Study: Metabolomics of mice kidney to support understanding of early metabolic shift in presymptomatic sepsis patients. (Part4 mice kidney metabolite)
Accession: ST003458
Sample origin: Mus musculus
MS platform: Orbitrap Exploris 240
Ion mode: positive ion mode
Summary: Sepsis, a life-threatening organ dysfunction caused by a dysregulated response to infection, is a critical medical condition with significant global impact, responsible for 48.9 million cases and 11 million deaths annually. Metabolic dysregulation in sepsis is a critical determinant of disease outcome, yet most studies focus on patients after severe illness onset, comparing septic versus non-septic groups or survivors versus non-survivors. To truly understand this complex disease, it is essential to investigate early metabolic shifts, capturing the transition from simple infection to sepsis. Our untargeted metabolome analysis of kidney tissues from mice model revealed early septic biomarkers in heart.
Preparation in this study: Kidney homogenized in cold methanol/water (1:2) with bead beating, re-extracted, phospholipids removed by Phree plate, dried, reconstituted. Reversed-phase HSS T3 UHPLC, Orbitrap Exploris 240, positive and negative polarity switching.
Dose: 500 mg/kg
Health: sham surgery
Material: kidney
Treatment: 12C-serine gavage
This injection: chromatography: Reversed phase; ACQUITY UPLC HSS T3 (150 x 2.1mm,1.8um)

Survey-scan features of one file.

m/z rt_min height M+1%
434.730 5.34 2.7e5 -
359.229 5.34 2.6e5 -
437.214 5.34 1.8e5 -
235.658 5.35 1.7e6 22
201.123 5.35 1.5e6 10
294.145 5.35 7.6e5 -
470.309 5.35 4.8e5 -
311.124 5.35 3.7e5 -
130.086 5.35 3.4e5 -
429.264 5.35 3.4e5 -
373.256 5.35 3.3e5 -
293.113 5.35 2.9e5 -
279.134 5.36 9.1e5 15
352.198 5.36 8.8e5 -
321.706 5.36 7.0e5 36
441.251 5.36 3.2e5 -
362.211 5.36 2.1e5 -
136.062 5.38 8.5e5 -
225.073 5.38 6.4e5 -
421.193 5.38 5.9e5 18
424.741 5.38 4.6e5 57
373.220 5.38 3.5e5 -
276.180 5.38 2.9e5 -
250.144 5.38 2.7e5 -
443.175 5.38 1.8e5 -
150.055 5.39 1.5e6 8
303.145 5.39 1.3e6 15
183.076 5.39 9.9e5 -
331.234 5.39 4.7e5 -
182.081 5.39 4.2e5 -
591.656 5.39 3.8e5 86
332.171 5.39 2.0e5 -
272.161 5.39 1.9e5 -
294.181 5.40 1.8e6 16
230.139 5.40 4.8e5 -
375.235 5.40 4.2e5 -
397.172 5.40 3.2e5 -
590.294 5.40 2.7e5 -
285.083 5.41 1.4e6 11
485.359 5.41 1.3e6 28
307.065 5.41 1.0e6 -
514.262 5.41 6.5e5 -
411.745 5.41 4.8e5 36
633.321 5.41 4.1e5 34
584.297 5.41 3.8e5 62
536.244 5.41 2.6e5 -
510.939 5.41 2.3e5 88
359.265 5.41 2.2e5 -
146.081 5.42 4.1e5 -
629.860 5.42 3.1e5 42
407.229 5.42 3.0e5 26
445.770 5.42 2.9e5 57
278.117 5.42 2.5e5 -
344.224 5.42 1.9e5 -
260.161 5.43 1.4e6 11
267.134 5.43 1.3e6 15
144.065 5.43 7.6e5 -
467.741 5.43 5.1e5 47
76.039 5.43 5.1e5 -
391.896 5.43 3.0e5 -
84.044 5.43 2.9e5 -
298.115 5.44 9.0e5 10
391.201 5.44 8.3e5 -
373.256 5.44 6.9e5 -
241.118 5.44 4.5e5 -
456.731 5.44 4.3e5 44
235.111 5.44 3.2e5 -
170.081 5.44 2.1e5 -
416.262 5.44 2.0e5 -
104.053 5.46 1.2e6 -
252.109 5.46 4.9e5 10
334.186 5.46 4.1e5 -
445.277 5.46 2.7e5 -
293.687 5.46 2.6e5 -
104.963 5.46 1.9e5 -
318.202 5.46 1.8e5 -
265.195 5.47 3.5e5 -
281.113 5.47 3.0e5 -
144.138 5.47 2.3e5 -
247.129 5.47 1.9e5 -
361.198 5.48 4.0e5 -
340.198 5.48 3.3e5 -
489.778 5.48 2.3e5 57
501.719 5.49 5.6e5 -
414.264 5.49 4.6e5 -
239.149 5.49 2.2e5 -
252.159 5.50 7.8e5 18
320.174 5.50 7.1e5 -
267.098 5.50 7.0e5 -
158.100 5.50 6.4e5 -
288.192 5.50 5.8e5 -
133.061 5.50 4.5e5 -
310.140 5.50 3.8e5 -
172.097 5.50 3.3e5 -
120.044 5.50 2.7e5 -
296.122 5.50 2.4e5 -
199.144 5.50 2.1e5 -
286.140 5.50 2.1e5 -
157.110 5.51 1.8e6 11
354.115 5.51 1.3e6 -
219.134 5.51 1.1e6 -
137.087 5.51 7.2e5 -
347.266 5.51 7.2e5 -
274.140 5.51 5.2e5 -
138.093 5.51 4.5e5 -
439.241 5.51 4.0e5 -
558.341 5.51 4.0e5 -
303.166 5.51 2.6e5 -
543.799 5.51 2.3e5 69
598.842 5.51 2.3e5 95
434.280 5.51 2.2e5 50
325.148 5.51 1.8e5 -
574.314 5.52 1.5e6 -
231.134 5.52 1.4e6 16
274.061 5.52 1.2e6 11
274.213 5.52 1.1e6 -
401.185 5.52 1.1e6 16
156.104 5.52 7.6e5 -
573.306 5.52 6.7e5 -
265.080 5.52 6.3e5 -
126.118 5.52 6.2e5 -
596.296 5.52 4.9e5 -
387.271 5.52 4.2e5 -
175.134 5.52 4.0e5 -
109.092 5.52 2.7e5 -
508.599 5.52 2.7e5 138
195.112 5.52 2.4e5 -
354.202 5.52 2.0e5 -
530.946 5.52 2.0e5 117
474.736 5.52 1.8e5 -
423.168 5.52 1.8e5 -
136.081 5.52 1.8e5 -
521.252 5.53 1.6e6 51
360.214 5.53 1.6e6 36
104.053 5.53 8.1e5 -
567.877 5.53 6.3e5 66
276.155 5.53 4.3e5 -
297.144 5.53 2.8e5 -
133.097 5.53 2.0e5 -
298.138 5.53 2.0e5 -
187.108 5.53 1.9e5 -
251.106 5.55 8.5e5 -
551.257 5.55 4.6e5 23
302.160 5.55 4.2e5 -
317.113 5.55 2.9e5 -
298.115 5.55 2.3e5 -
227.139 5.56 1.3e6 13
215.139 5.56 1.2e6 11
393.169 5.56 1.1e6 -
373.281 5.56 7.3e5 -
134.081 5.56 5.5e5 -
290.171 5.56 4.6e5 -
368.145 5.56 3.7e5 -
558.214 5.56 3.5e5 -
171.113 5.56 3.4e5 -
255.132 5.56 2.7e5 -
307.709 5.56 2.5e5 -
209.102 5.56 2.5e5 -
393.135 5.56 2.0e5 -
131.049 5.57 1.4e6 7
550.163 5.57 1.3e6 -
266.011 5.57 1.2e6 8
375.224 5.57 1.1e6 18
385.085 5.57 9.0e5 -
418.266 5.57 8.4e5 -
103.054 5.57 6.6e5 -
490.215 5.57 4.6e5 -
549.155 5.57 3.7e5 -
407.209 5.57 3.6e5 30
487.257 5.57 3.5e5 52
476.261 5.57 3.3e5 -
347.193 5.57 3.3e5 -
317.182 5.57 2.5e5 -
107.049 5.57 2.3e5 -
167.083 5.57 2.0e5 -
331.234 5.57 2.0e5 -
421.256 5.57 1.9e5 -
247.111 5.58 4.6e5 -
349.154 5.58 2.0e5 -
502.323 5.58 1.8e5 -
208.133 5.58 1.8e5 -
418.753 5.59 1.4e6 42
246.145 5.59 5.0e5 -
271.109 5.59 4.1e5 -
361.245 5.59 3.8e5 -
384.772 5.59 3.8e5 37
150.058 5.59 3.7e5 -
361.208 5.59 2.6e5 -
436.256 5.59 2.1e5 -
373.256 5.59 1.9e5 -
643.391 5.60 2.0e6 65
429.264 5.60 8.6e5 78
468.257 5.60 5.5e5 -
300.217 5.60 2.9e5 -
322.681 5.60 2.6e5 -
555.307 5.60 2.0e5 -
417.246 5.61 5.9e5 20
288.192 5.61 4.2e5 -
281.107 5.61 3.1e5 -
487.324 5.61 1.9e5 -
382.163 5.61 1.9e5 -
500.271 5.61 1.8e5 75
260.161 5.62 1.7e6 11
232.154 5.62 6.4e5 -
242.150 5.62 5.0e5 -
282.143 5.62 3.8e5 -
416.263 5.62 2.8e5 -
517.767 5.62 2.6e5 48
222.149 5.62 2.4e5 -
318.166 5.62 2.2e5 -
485.359 5.63 1.3e6 30
302.219 5.63 9.4e5 15
283.129 5.63 5.6e5 -
225.121 5.63 2.4e5 -
157.134 5.63 2.2e5 -
316.212 5.65 1.2e6 18
399.266 5.65 1.0e6 42
275.100 5.65 9.8e5 -
136.076 5.65 4.3e5 -
344.685 5.65 4.2e5 29
221.092 5.65 2.6e5 13
290.171 5.65 2.3e5 -
530.265 5.65 2.0e5 58
302.196 5.66 1.7e6 16
295.129 5.66 8.7e5 16
320.182 5.66 4.3e5 -
342.164 5.66 3.6e5 -
241.068 5.66 2.4e5 -
229.118 5.66 2.2e5 -
471.260 5.66 1.8e5 -
286.176 5.67 4.8e5 -
303.132 5.67 4.1e5 -
123.055 5.67 3.8e5 -
331.234 5.67 3.4e5 -
465.743 5.67 2.8e5 74
319.140 5.67 2.6e5 -
409.245 5.67 2.5e5 22
182.081 5.67 2.0e5 -
406.753 5.67 1.9e5 -
89.060 5.68 8.3e5 -
133.086 5.68 7.7e5 -
549.781 5.68 7.3e5 57
449.790 5.68 6.4e5 46
529.310 5.68 5.1e5 20
132.102 5.68 3.9e5 -
217.105 5.68 3.9e5 -
177.112 5.68 2.9e5 -
536.804 5.68 2.3e5 61
287.160 5.68 2.2e5 -
401.287 5.68 2.2e5 -
107.070 5.68 2.1e5 -
377.146 5.69 1.3e6 19
399.185 5.69 8.6e5 -
241.116 5.69 8.4e5 -
375.729 5.69 8.3e5 41
377.203 5.69 7.3e5 -
324.156 5.69 5.9e5 -
137.046 5.69 5.3e5 -
292.133 5.69 4.4e5 -
251.078 5.69 4.4e5 -
189.123 5.69 3.9e5 -
173.128 5.69 3.5e5 -
273.060 5.69 3.2e5 -
389.251 5.69 3.0e5 -
346.138 5.69 2.7e5 -
201.123 5.69 2.5e5 -
399.253 5.69 2.4e5 -
273.127 5.69 2.2e5 -
241.215 5.69 2.1e5 -
595.349 5.69 2.0e5 121
143.118 5.69 2.0e5 -
501.315 5.69 1.9e5 -
446.763 5.69 1.9e5 -
274.176 5.69 1.9e5 -
100.076 5.70 9.6e5 -
494.746 5.70 4.6e5 36
437.251 5.70 4.5e5 -
513.303 5.70 3.4e5 -
345.250 5.70 3.2e5 17
160.097 5.70 2.6e5 -
373.208 5.70 2.5e5 -
347.680 5.70 2.4e5 -
480.714 5.70 2.1e5 -
118.086 5.71 9.0e5 -
334.197 5.71 2.0e5 -
616.322 5.71 1.8e5 99
306.197 5.73 2.0e6 31
286.182 5.73 1.3e6 31
373.281 5.73 9.4e5 21
233.150 5.73 8.8e5 10
604.219 5.73 2.8e5 -
571.357 5.73 2.8e5 -
611.388 5.73 2.7e5 34
379.234 5.73 2.2e5 -
371.265 5.74 1.2e6 17
225.121 5.74 9.1e5 -
72.081 5.74 9.0e5 -
186.136 5.74 5.8e5 18
229.118 5.74 4.8e5 -
268.127 5.74 4.7e5 -
104.071 5.74 3.7e5 -
275.160 5.74 2.3e5 -
315.109 5.74 1.8e5 -
228.134 5.74 1.8e5 -
384.772 5.75 1.7e6 46
357.747 5.75 1.5e6 36
256.850 5.75 4.6e5 54
380.193 5.75 3.4e5 -
442.267 5.75 1.9e5 -
589.354 5.76 5.1e5 102
505.256 5.76 3.9e5 59
558.325 5.76 3.4e5 -
494.766 5.76 3.1e5 -
585.809 5.76 2.9e5 59
300.202 5.76 2.8e5 -
311.700 5.76 1.9e5 -
387.176 5.76 1.9e5 -
283.175 5.76 1.8e5 -
281.150 5.77 9.3e5 18
540.801 5.77 8.8e5 69
430.230 5.77 5.8e5 36
298.128 5.77 2.6e5 -
359.229 5.77 2.4e5 -
304.187 5.77 2.3e5 -
261.145 5.78 1.6e6 11
595.325 5.78 1.4e6 66
279.134 5.78 1.1e6 14
80.049 5.78 5.9e5 -
401.287 5.78 5.2e5 -
504.282 5.78 4.9e5 30
302.160 5.78 3.6e5 -
350.153 5.78 3.3e5 -
664.786 5.78 3.3e5 58
412.711 5.78 2.7e5 -
282.143 5.79 1.6e6 11
258.074 5.79 1.5e6 8
184.097 5.79 1.1e6 -
493.148 5.79 5.6e5 -
290.171 5.79 4.4e5 -
423.224 5.79 3.2e5 -
395.229 5.79 3.1e5 -
221.116 5.79 2.9e5 -
312.153 5.79 2.6e5 -
422.247 5.79 2.4e5 -
417.174 5.79 2.4e5 -
444.246 5.79 2.3e5 -
246.115 5.79 2.0e5 -
629.669 5.79 1.8e5 111
116.034 5.79 1.8e5 -
240.079 5.80 8.4e5 -
554.625 5.80 5.5e5 81
449.783 5.80 5.3e5 35
269.159 5.80 4.7e5 14
721.866 5.80 3.4e5 68
395.192 5.80 2.6e5 -
312.130 5.80 2.3e5 -
516.755 5.80 2.2e5 -
598.308 5.80 1.9e5 -
384.115 5.81 1.3e6 13
517.276 5.81 1.0e6 53
415.208 5.81 6.3e5 -
618.365 5.81 5.4e5 119
579.344 5.81 3.6e5 65
373.256 5.81 3.4e5 -
104.053 5.81 2.2e5 -
640.871 5.81 2.2e5 -
309.156 5.81 1.9e5 -
300.192 5.81 1.8e5 -
265.122 5.82 1.5e6 -
136.076 5.82 7.6e5 -
218.079 5.82 5.9e5 -
137.060 5.82 4.2e5 -
427.583 5.82 3.1e5 84
206.139 5.82 3.0e5 -
288.192 5.82 2.7e5 -
193.138 5.82 2.0e5 -
234.177 5.82 1.9e5 -
163.977 5.82 1.9e5 -
360.213 5.84 6.7e5 -
143.118 5.84 6.2e5 -
221.170 5.84 5.6e5 -
211.105 5.84 3.5e5 -
366.219 5.84 3.5e5 -
446.273 5.84 2.3e5 -
297.145 5.84 2.3e5 -
171.113 5.84 1.8e5 -
223.108 5.85 1.8e6 11
247.129 5.85 5.7e5 -
373.281 5.85 4.9e5 -
659.373 5.85 3.3e5 36
354.195 5.85 3.2e5 -
476.266 5.85 3.2e5 -
300.155 5.85 3.1e5 -
254.094 5.85 2.8e5 -
559.284 5.85 2.4e5 -
361.207 5.85 2.0e5 -
581.265 5.85 1.8e5 -
683.992 5.85 1.8e5 150
405.271 5.86 1.2e6 -
157.133 5.86 1.0e6 -
